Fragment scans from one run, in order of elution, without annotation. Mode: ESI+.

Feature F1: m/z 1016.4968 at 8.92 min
1016.489 ... 366
389.767 ... 25
342.272 ... 25
291.760 ... 24
265.263 ... 21
198.089 ... 131
185.077 ... 30
184.074 ... 1000
152.991 ... 24
139.015 ... 31
125.000 ... 160
91.934 ... 24
91.929 ... 37
86.097 ... 338

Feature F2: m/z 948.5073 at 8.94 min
948.497 ... 128
654.227 ... 23
643.164 ... 22
501.395 ... 29
215.911 ... 25
198.090 ... 44
184.074 ... 1000
160.032 ... 25
125.000 ... 128
91.933 ... 43
91.928 ... 37
86.097 ... 234

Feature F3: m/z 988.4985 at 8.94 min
988.495 ... 152
745.388 ... 22
622.584 ... 23
603.713 ... 21
185.078 ... 72
184.074 ... 1000
125.000 ... 135
91.929 ... 28
86.097 ... 236

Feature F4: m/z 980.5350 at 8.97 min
980.530 ... 125
944.549 ... 57
533.454 ... 26
184.074 ... 1000
125.000 ... 131
91.931 ... 28
86.097 ... 249

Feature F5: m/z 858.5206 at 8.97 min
858.520 ... 147
752.347 ... 31
633.564 ... 26
505.055 ... 27
469.328 ... 105
413.269 ... 110
191.080 ... 23
184.074 ... 1000
125.000 ... 122
91.931 ... 91
86.097 ... 275
79.937 ... 22

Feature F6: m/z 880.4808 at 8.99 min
880.475 ... 95
858.405 ... 25
817.677 ... 25
185.078 ... 28
184.074 ... 1000
144.810 ... 20
125.000 ... 113
91.934 ... 41
91.929 ... 43
86.097 ... 214

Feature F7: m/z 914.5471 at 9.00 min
914.541 ... 47
846.539 ... 35
761.163 ... 27
469.331 ... 270
341.823 ... 25
328.010 ... 26
259.171 ... 49
185.077 ... 46
184.074 ... 1000
125.000 ... 103
117.879 ... 23
91.930 ... 37
86.097 ... 217

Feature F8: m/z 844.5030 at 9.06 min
844.503 ... 98
185.077 ... 33
184.074 ... 1000
125.000 ... 107
91.933 ... 37
86.097 ... 159
60.082 ... 32

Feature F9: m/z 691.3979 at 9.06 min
691.399 ... 1000
413.268 ... 280
394.468 ... 42
301.140 ... 167
203.771 ... 39
184.074 ... 63
165.192 ... 47
91.931 ... 134
67.093 ... 44

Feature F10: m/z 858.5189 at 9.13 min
858.522 ... 141
822.547 ... 30
413.265 ... 22
198.090 ... 138
184.074 ... 1000
125.000 ... 125
91.929 ... 66
86.097 ... 287
60.081 ... 49

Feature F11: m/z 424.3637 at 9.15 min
89.116 ... 39
88.113 ... 1000
59.061 ... 116

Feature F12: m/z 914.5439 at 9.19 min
469.331 ... 305
184.074 ... 1000
139.975 ... 24
125.000 ... 55
91.932 ... 189
86.097 ... 181
75.072 ... 21

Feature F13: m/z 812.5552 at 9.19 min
812.552 ... 104
759.709 ... 25
542.096 ... 25
446.324 ... 24
397.796 ... 25
365.995 ... 24
280.223 ... 22
185.078 ... 38
184.074 ... 1000
180.170 ... 21
125.000 ... 54
102.129 ... 21
91.931 ... 48
86.097 ... 192
64.978 ... 21
59.061 ... 33

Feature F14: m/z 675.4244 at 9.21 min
675.425 ... 1000
445.825 ... 49
400.806 ... 45
300.882 ... 43
214.937 ... 49
127.925 ... 41
91.930 ... 241
59.061 ... 187

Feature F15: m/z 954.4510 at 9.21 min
954.446 ... 210
781.887 ... 24
357.430 ... 21
298.738 ... 21
198.090 ... 38
185.077 ... 42
184.074 ... 1000
125.000 ... 120
91.931 ... 196
86.097 ... 257

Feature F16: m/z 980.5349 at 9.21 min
980.529 ... 79
944.547 ... 73
533.455 ... 25
530.745 ... 22
403.702 ... 24
185.077 ... 37
184.074 ... 1000
125.000 ... 101
91.931 ... 42
86.097 ... 226
71.074 ... 24

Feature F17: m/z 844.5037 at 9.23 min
844.507 ... 107
185.077 ... 21
184.074 ... 1000
125.000 ... 106
86.097 ... 146
60.082 ... 36

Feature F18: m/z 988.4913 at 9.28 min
988.490 ... 139
952.563 ... 27
951.559 ... 47
185.078 ... 60
184.074 ... 1000
125.000 ... 119
91.935 ... 22
91.929 ... 48
86.097 ... 228

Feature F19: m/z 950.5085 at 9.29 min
950.499 ... 194
671.716 ... 36
403.030 ... 31
341.423 ... 30
198.090 ... 40
184.074 ... 1000
125.000 ... 114
91.934 ... 118
91.928 ... 127
86.097 ... 258

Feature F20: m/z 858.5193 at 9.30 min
858.521 ... 171
469.329 ... 39
413.266 ... 44
198.090 ... 65
184.074 ... 1000
125.000 ... 102
91.930 ... 44
86.097 ... 208
71.074 ... 35
60.082 ... 31

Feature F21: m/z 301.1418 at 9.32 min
301.142 ... 1000
223.775 ... 8
164.921 ... 31
106.065 ... 34
104.857 ... 7
102.092 ... 16
91.934 ... 28
91.928 ... 44
76.014 ... 7
75.946 ... 8
59.061 ... 11
51.019 ... 8

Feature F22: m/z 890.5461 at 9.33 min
890.552 ... 116
198.090 ... 33
184.074 ... 1000
125.000 ... 117
86.097 ... 206

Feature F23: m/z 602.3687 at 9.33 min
602.367 ... 547
544.456 ... 85
543.454 ... 271
117.100 ... 52
116.054 ... 1000
91.934 ... 63
91.929 ... 112
88.022 ... 548
67.007 ... 57
59.991 ... 68
59.061 ... 419
50.027 ... 40

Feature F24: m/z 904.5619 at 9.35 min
904.564 ... 142
185.078 ... 42
184.074 ... 1000
125.000 ... 100
86.097 ... 177

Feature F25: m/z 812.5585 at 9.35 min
812.560 ... 105
185.078 ... 30
184.074 ... 1000
125.000 ... 92
91.930 ... 28
86.097 ... 165
60.082 ... 33

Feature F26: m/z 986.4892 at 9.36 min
986.503 ... 117
185.079 ... 46
184.074 ... 1000
125.000 ... 106
91.932 ... 114
86.097 ... 212

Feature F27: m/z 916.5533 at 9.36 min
916.562 ... 107
470.336 ... 120
469.331 ... 339
185.078 ... 30
184.074 ... 1000
125.000 ... 84
91.935 ... 34
91.929 ... 56
86.097 ... 160

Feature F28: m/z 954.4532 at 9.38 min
954.453 ... 172
918.487 ... 23
891.633 ... 22
658.421 ... 24
235.138 ... 20
198.089 ... 31
185.077 ... 71
184.074 ... 1000
125.000 ... 156
91.934 ... 109
91.928 ... 78
86.097 ... 310
71.074 ... 31

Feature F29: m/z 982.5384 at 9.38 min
573.138 ... 23
198.089 ... 25
185.078 ... 36
184.074 ... 1000
125.000 ... 133
104.108 ... 25
91.935 ... 28
91.929 ... 99
86.097 ... 214

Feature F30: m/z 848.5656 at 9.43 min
714.468 ... 26
185.077 ... 68
184.074 ... 1000
125.000 ... 110
91.932 ... 30
86.097 ... 200
73.029 ... 31
60.082 ... 36
59.061 ... 42

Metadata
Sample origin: Homo sapiens
MS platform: Q-Exactive
Preparation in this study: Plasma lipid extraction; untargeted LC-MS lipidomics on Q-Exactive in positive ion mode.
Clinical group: normal control
Method: positive mode LC-MS, Q-Exactive
Material: plasma
Data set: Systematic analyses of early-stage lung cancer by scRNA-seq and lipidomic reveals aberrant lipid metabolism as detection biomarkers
